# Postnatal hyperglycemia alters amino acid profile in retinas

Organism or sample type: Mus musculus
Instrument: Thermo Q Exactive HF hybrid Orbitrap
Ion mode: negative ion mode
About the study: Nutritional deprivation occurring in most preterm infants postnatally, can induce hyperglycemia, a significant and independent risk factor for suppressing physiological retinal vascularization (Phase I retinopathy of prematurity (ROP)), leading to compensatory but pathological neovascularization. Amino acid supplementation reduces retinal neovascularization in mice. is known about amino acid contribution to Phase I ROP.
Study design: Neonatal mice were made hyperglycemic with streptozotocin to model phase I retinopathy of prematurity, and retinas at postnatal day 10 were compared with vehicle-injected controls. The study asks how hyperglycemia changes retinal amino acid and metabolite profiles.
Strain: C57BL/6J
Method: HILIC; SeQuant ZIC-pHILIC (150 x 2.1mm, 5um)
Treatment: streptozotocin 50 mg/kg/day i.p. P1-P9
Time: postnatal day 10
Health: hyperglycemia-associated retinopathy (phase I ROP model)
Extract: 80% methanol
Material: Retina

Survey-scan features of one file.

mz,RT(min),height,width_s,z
201.0757,9.45,2.0e4,16,-
207.0289,9.45,1.8e4,19,-
93.0334,9.47,8.1e4,29,-
154.0610,9.47,3.1e4,19,-
135.0571,9.50,1.1e5,10,-
239.0030,9.50,1.1e5,12,-
181.0628,9.50,8.8e4,17,1
295.0837,9.50,8.5e4,12,-
196.0734,9.50,8.5e4,11,-
334.9911,9.50,7.1e4,13,-
241.0935,9.50,5.9e4,18,-
95.0238,9.50,3.3e4,6,-
238.0064,9.50,2.6e4,12,-
212.0749,9.50,2.5e4,24,-
294.0875,9.50,2.3e4,10,-
222.8707,9.50,2.3e4,20,-
159.0400,9.50,2.2e4,16,-
315.9841,9.50,2.0e4,12,-
135.0438,9.50,1.9e4,96,-
138.0217,9.52,9.2e4,13,-
316.9803,9.52,8.3e4,10,1
290.0878,9.52,8.3e4,16,-
225.0509,9.52,6.3e4,9,-
269.0622,9.52,6.2e4,9,-
148.0392,9.52,4.7e4,12,-
192.0290,9.52,3.4e4,11,-
191.0452,9.52,2.6e4,9,-
173.0813,9.52,2.4e4,29,-
236.0233,9.52,2.4e4,21,-
461.1788,9.52,2.3e4,12,-
164.0342,9.52,2.3e4,19,-
218.0215,9.52,1.9e4,24,-
397.1678,9.52,1.8e4,10,-
180.0208,9.55,1.5e5,16,1
267.0729,9.55,1.2e5,6,-
75.0075,9.55,8.8e4,37,-
308.9946,9.55,8.7e4,9,-
279.0524,9.55,7.6e4,10,-
245.1136,9.55,7.5e4,16,-
338.0853,9.55,7.0e4,10,-
232.9240,9.55,6.7e4,6,-
243.0616,9.55,4.1e4,19,-
194.9048,9.55,3.4e4,6,-
278.0560,9.55,1.8e4,9,-
342.1036,9.57,1.3e5,9,1
135.0567,9.57,1.3e5,6,-
522.2454,9.57,1.2e5,10,1
544.2276,9.57,1.2e5,9,1
332.1247,9.57,6.7e4,17,1
220.0067,9.57,6.3e4,10,-
171.0765,9.57,5.8e4,21,-
116.9273,9.57,5.6e4,9,-
242.1140,9.57,3.7e4,16,-
213.0889,9.57,3.2e4,9,-
350.0897,9.57,2.9e4,10,-
271.0666,9.57,2.9e4,10,-
390.1403,9.57,2.6e4,17,-
91.0387,9.57,2.5e4,13,-
345.0670,9.57,2.0e4,10,-
351.1985,9.57,1.9e4,12,-
293.0486,9.59,5.5e4,7,-
303.0577,9.59,4.8e4,10,-
326.0724,9.59,4.1e4,14,-
520.2660,9.59,1.9e4,7,-
135.0009,9.62,9.0e4,8,-
162.0760,9.62,6.6e4,16,-
91.0289,9.62,4.6e4,4,-
94.9631,9.62,3.0e4,18,-
94.9965,9.62,2.9e4,22,-
90.0086,9.62,2.5e4,9,-
89.0083,9.62,2.2e4,10,-
309.0459,9.64,1.5e5,21,1
363.1534,9.64,6.6e4,10,1
345.1033,9.64,4.4e4,21,-
339.1920,9.64,2.7e4,12,-
335.0490,9.64,1.9e4,10,-
135.0571,9.67,7.2e4,9,-
502.2770,9.67,3.1e4,11,1
144.0653,9.67,2.1e4,17,-
96.9761,9.69,9.1e4,99,-
148.0616,9.69,5.8e4,21,-
218.0484,9.69,2.7e4,19,-
369.0981,9.69,2.3e4,16,-
524.2590,9.69,2.3e4,11,-
140.0704,9.69,2.2e4,76,-
132.0654,9.69,2.0e4,19,-
383.2031,9.71,4.7e4,13,1
146.0810,9.71,2.5e4,17,-
160.0967,9.74,1.2e5,15,1
262.1290,9.74,1.0e5,11,1
225.0372,9.74,4.5e4,11,-
360.1296,9.74,4.0e4,14,1
152.9946,9.74,3.3e4,13,-
209.0658,9.74,2.5e4,15,-
544.3088,9.74,2.5e4,9,-
224.9985,9.74,1.9e4,18,-
73.0282,9.76,1.7e5,17,-
158.1175,9.76,1.3e5,15,1
141.0157,9.76,7.6e4,17,-
347.0252,9.76,6.6e4,13,1
185.0057,9.76,5.9e4,15,-
83.0126,9.76,5.7e4,23,-
144.0290,9.76,4.7e4,14,-
285.5358,9.76,2.8e4,13,-
350.0725,9.76,2.7e4,13,-
130.0497,9.76,2.5e4,19,-
175.0237,9.76,2.4e4,19,-
381.2238,9.76,2.1e4,9,-
406.1479,9.76,1.8e4,10,-
211.0004,9.78,1.2e5,15,-
99.0439,9.78,4.7e4,17,-
206.1025,9.78,4.4e4,15,-
93.0177,9.78,3.5e4,43,-
145.0508,9.78,3.4e4,17,-
346.0554,9.78,3.0e4,16,-
125.8990,9.80,8.4e4,64,-
572.0802,9.80,6.5e4,16,1
103.0024,9.80,5.6e4,22,-
144.1018,9.80,3.8e4,16,-
341.0720,9.80,2.9e4,12,-
201.0871,9.80,2.8e4,15,-
323.0615,9.80,2.4e4,10,-
252.0653,9.82,1.5e5,25,1
437.0696,9.82,4.4e4,12,-
344.0397,9.82,3.5e4,15,-
267.0247,9.82,3.4e4,13,-
329.1084,9.82,2.3e4,11,-
232.0930,9.82,2.0e4,48,-
135.0567,9.85,4.9e4,16,-
353.0722,9.85,3.4e4,16,-
322.0823,9.85,2.0e4,13,-
367.1048,9.87,9.4e4,16,1
323.0786,9.87,9.1e4,13,1
242.0511,9.87,6.1e4,15,-
93.0177,9.87,3.5e4,10,-
371.0827,9.87,3.3e4,13,-
131.0337,9.87,3.0e4,28,-
257.0774,9.87,2.9e4,13,-
365.0357,9.87,2.7e4,19,-
91.0388,9.87,2.4e4,18,-
253.0922,9.87,1.9e4,16,-
113.0232,9.89,9.1e4,20,-
211.0386,9.89,9.0e4,19,-
145.0606,9.89,3.7e4,22,-
325.0408,9.89,3.7e4,28,1
366.1086,9.89,2.0e4,17,-
125.8990,9.91,1.2e5,15,-
199.0004,9.91,6.4e4,12,-
161.0444,9.91,5.8e4,22,-
164.0376,9.91,4.8e4,15,-
143.0338,9.91,4.4e4,16,-
127.8961,9.91,3.6e4,22,-
252.0542,9.91,2.6e4,20,-
359.1192,9.91,2.4e4,12,-
348.0867,9.94,3.4e4,19,-
188.9383,9.94,3.1e4,11,-
122.9663,9.94,2.6e4,18,-
166.9563,9.94,2.2e4,16,-
405.0958,9.94,2.1e4,14,-
153.0158,9.96,7.8e4,12,-
125.8979,9.96,6.7e4,15,-
162.9589,9.96,3.5e4,11,-
194.9390,9.96,2.4e4,12,-
342.0736,9.98,3.0e4,12,-
91.0388,9.98,2.5e4,15,-
217.0822,9.98,2.5e4,18,-
94.9965,9.98,2.1e4,12,-
94.9917,9.98,2.0e4,88,-
176.8249,10.01,2.3e4,6,-
257.8187,10.01,2.1e4,9,-
255.8215,10.03,2.4e4,7,-
180.9251,10.03,2.3e4,9,-
180.8121,10.05,2.0e4,14,-
214.9746,10.05,1.9e4,18,-
140.9181,10.08,1.6e5,17,-
176.8163,10.08,5.7e4,14,-
173.8300,10.08,2.1e4,6,-
180.8115,10.08,2.1e4,12,-
142.9160,10.10,1.6e5,20,-
178.8143,10.10,7.6e4,17,-
258.7324,10.10,6.8e4,11,-
74.9606,10.10,6.7e4,21,-
254.9327,10.10,6.3e4,17,-
252.9348,10.10,6.2e4,14,-
262.7277,10.10,3.9e4,11,-
209.9335,10.10,3.8e4,26,-
357.0671,10.10,2.9e4,28,-
321.0490,10.10,1.8e4,17,-
216.7799,10.12,1.7e5,15,1
212.7850,10.12,1.1e5,17,-
269.9614,10.12,7.8e4,14,-
260.7299,10.12,6.9e4,11,-
227.0556,10.12,6.7e4,8,-
204.0327,10.12,4.1e4,11,-
118.9505,10.12,3.3e4,21,-
161.0556,10.12,3.2e4,18,-
319.0063,10.12,3.1e4,11,-
256.7346,10.12,2.9e4,9,-
224.9395,10.12,2.9e4,11,-
164.8350,10.12,2.4e4,9,-
217.0359,10.12,2.2e4,11,-
188.0666,10.12,2.0e4,21,-
196.8328,10.12,1.8e4,14,-
96.9856,10.15,1.3e5,15,-
254.8814,10.15,1.1e5,15,-
252.8835,10.15,1.0e5,15,-
271.9593,10.15,7.1e4,14,-
180.9899,10.15,6.5e4,17,-
283.0293,10.15,4.8e4,30,-
226.9379,10.15,3.5e4,14,-
288.9560,10.15,3.5e4,14,-
229.0544,10.15,3.4e4,25,-
290.9540,10.15,3.4e4,12,-
230.0661,10.15,2.7e4,14,-
220.7757,10.15,2.6e4,18,-
174.9057,10.15,2.2e4,7,-
182.9869,10.15,2.1e4,21,-
184.8218,10.15,2.0e4,8,-
100.9699,10.15,1.9e4,19,-
154.9271,10.15,1.9e4,15,-
180.8259,10.15,1.9e4,10,-
174.0397,10.17,1.8e5,19,1
96.9510,10.17,1.2e5,11,-
226.9329,10.17,1.1e5,14,-
136.8763,10.17,1.0e5,13,-
138.8744,10.17,8.7e4,14,-
182.8239,10.17,4.4e4,13,-
268.9297,10.17,3.4e4,13,-
270.9279,10.17,3.3e4,11,-
140.8713,10.17,3.1e4,14,-
171.8312,10.17,2.0e4,15,-
144.0052,10.17,1.9e4,33,-
161.0080,10.19,1.1e5,17,-
130.9560,10.19,9.0e4,12,-
370.0138,10.19,7.9e4,10,1
244.0223,10.19,5.5e4,15,-
286.9115,10.19,4.5e4,25,-
268.8005,10.19,4.2e4,15,-
132.9530,10.19,4.2e4,14,-
210.8414,10.19,4.0e4,15,-
464.0593,10.19,3.8e4,10,-
228.9291,10.19,3.6e4,14,-
266.8035,10.19,2.1e4,15,-
210.9308,10.21,1.6e5,25,-
418.1117,10.21,1.0e5,14,1
174.8261,10.21,8.8e4,22,1
150.8854,10.21,7.9e4,15,-
330.9183,10.21,7.7e4,11,1
152.8825,10.21,7.5e4,15,-
312.9078,10.21,4.8e4,14,1
152.8708,10.21,4.8e4,11,-
176.0553,10.21,4.7e4,12,-
234.0433,10.21,4.5e4,10,-
310.9273,10.21,3.9e4,12,-
280.1033,10.21,3.9e4,14,-
154.8679,10.21,3.4e4,11,-
462.0613,10.21,3.2e4,13,-
308.9300,10.21,2.9e4,12,-
288.9085,10.21,2.5e4,28,-
294.9928,10.21,2.3e4,10,-
91.0387,10.21,2.3e4,13,-
154.8796,10.21,2.2e4,18,-
246.0194,10.21,2.2e4,18,-
238.0497,10.21,1.9e4,40,-
138.8590,10.21,1.9e4,26,-
262.9954,10.24,1.8e5,11,-
174.8279,10.24,1.4e5,21,-
245.0063,10.24,1.4e5,19,-
114.0296,10.24,1.3e5,15,-
136.8620,10.24,1.0e5,28,-
246.0567,10.24,5.8e4,14,-
229.0559,10.24,3.9e4,8,-
228.9314,10.24,3.4e4,18,-
76.9577,10.24,2.8e4,22,-
353.0541,10.24,2.7e4,12,-
212.8384,10.24,2.6e4,14,-
89.0083,10.24,2.4e4,29,-
136.8607,10.24,2.4e4,19,-
113.9877,10.24,2.3e4,40,-
248.0536,10.24,2.0e4,14,-
134.8648,10.26,1.2e5,23,-
242.0333,10.26,8.8e4,12,-
351.0570,10.26,7.9e4,12,-
285.0450,10.26,7.2e4,14,-
167.8356,10.26,6.8e4,17,-
344.0749,10.26,5.7e4,10,-
132.0555,10.26,5.1e4,13,-
145.0505,10.26,4.3e4,7,-
158.0326,10.26,4.2e4,14,-
163.0614,10.26,3.7e4,10,-
220.0481,10.26,3.5e4,7,-
270.7975,10.26,2.7e4,17,-
120.0555,10.26,2.5e4,12,-
186.0775,10.26,2.1e4,19,-
319.0027,10.26,2.0e4,13,-
134.8934,10.29,8.8e4,18,-
169.8325,10.29,4.9e4,16,-
247.0034,10.29,4.6e4,22,-
98.9831,10.29,4.5e4,15,-
136.8904,10.29,3.8e4,15,-
84.9500,10.29,3.7e4,10,-
157.0708,10.29,3.3e4,15,-
121.0507,10.29,2.8e4,13,-
284.0486,10.29,2.3e4,11,-
321.0009,10.29,2.1e4,18,-
175.0714,10.29,2.1e4,13,-
82.9529,10.31,8.0e4,7,-
272.9532,10.31,3.6e4,8,-
185.0115,10.33,7.6e4,15,-
216.9916,10.33,4.2e4,9,-
366.0568,10.33,3.1e4,10,-
274.9508,10.33,2.6e4,10,-
156.9994,10.33,2.4e4,16,-
204.0036,10.33,2.0e4,10,-
211.9853,10.33,1.9e4,23,-
369.1204,10.33,1.8e4,17,-
214.9946,10.35,1.4e5,14,-
371.1363,10.35,5.9e4,11,-
281.0267,10.35,3.0e4,32,-
257.0539,10.35,2.5e4,12,-
239.0295,10.35,2.4e4,11,-
381.0845,10.35,2.2e4,14,-
247.0398,10.35,2.1e4,16,-
370.1398,10.35,1.8e4,8,-
145.0508,10.37,3.9e4,9,-
163.0615,10.37,3.8e4,4,-
136.0504,10.37,3.2e4,18,-
122.0347,10.37,2.7e4,7,-
149.0457,10.37,2.4e4,7,-
108.0190,10.37,2.1e4,9,-
236.9765,10.37,2.1e4,8,-
276.0568,10.37,2.0e4,15,-
277.0505,10.40,6.2e4,19,1
257.8187,10.40,5.6e4,7,-
255.8215,10.40,3.9e4,8,-
124.9997,10.40,3.7e4,18,-
337.0624,10.40,3.0e4,11,-
97.0031,10.42,1.1e5,21,-
179.0176,10.42,5.8e4,12,-
227.0593,10.42,3.5e4,14,-
125.8990,10.44,1.1e5,40,-
664.1180,10.44,7.4e4,17,1
203.0528,10.44,7.2e4,11,-
241.0184,10.44,3.2e4,14,-
331.5547,10.44,2.7e4,13,2
284.9825,10.44,2.1e4,8,-
219.0105,10.44,2.0e4,13,-
90.9701,10.47,1.0e5,83,-
127.8960,10.47,4.4e4,41,-
162.9589,10.47,3.1e4,13,-
94.9964,10.47,3.1e4,10,-
191.0664,10.47,2.6e4,23,-
156.9419,10.47,1.8e4,13,-
172.9569,10.49,1.6e5,14,-
239.1142,10.49,9.3e4,16,1
154.0263,10.49,4.5e4,13,-
344.1095,10.49,4.0e4,13,1
166.9563,10.49,2.5e4,14,-
91.0385,10.49,2.2e4,7,-
184.9669,10.49,2.1e4,18,-
263.0703,10.49,2.1e4,21,-
112.9866,10.52,1.8e5,59,1
211.0005,10.52,5.7e4,29,-
211.0828,10.52,3.7e4,16,-
122.9663,10.52,2.9e4,13,-
188.9384,10.52,2.8e4,13,-
217.0321,10.52,2.2e4,9,-
364.0518,10.52,2.0e4,12,-
154.9462,10.52,1.8e4,14,-
347.0252,10.54,9.8e4,12,1
239.0766,10.54,8.4e4,25,1
435.1350,10.54,4.3e4,10,-
302.0724,10.54,3.1e4,19,-
385.1157,10.54,1.9e4,17,-
195.0985,10.57,4.0e4,18,-
116.9273,10.57,3.8e4,14,-
431.1038,10.57,2.1e4,16,-
91.0388,10.57,2.0e4,30,-
189.0871,10.59,1.7e5,14,-
212.8326,10.59,6.3e4,6,-
153.0158,10.59,3.4e4,15,-
405.1244,10.59,2.1e4,13,-
353.0721,10.61,5.9e4,22,-
141.0157,10.61,5.3e4,19,-
206.0483,10.61,2.9e4,19,-
274.9808,10.61,2.7e4,28,-
375.1137,10.61,2.4e4,13,-
548.1012,10.61,2.2e4,9,-
253.0308,10.61,1.9e4,21,-
218.0297,10.61,1.9e4,46,-
357.0671,10.64,1.6e5,15,1
218.0775,10.64,3.3e4,18,-
443.1208,10.64,2.6e4,15,-
413.1104,10.64,1.9e4,13,-
256.0491,10.66,9.8e4,41,-
373.0554,10.66,4.8e4,16,-
165.0770,10.66,2.4e4,15,-
126.0548,10.66,1.8e4,24,-
383.0461,10.69,1.3e5,24,1
368.0372,10.69,1.2e5,18,1
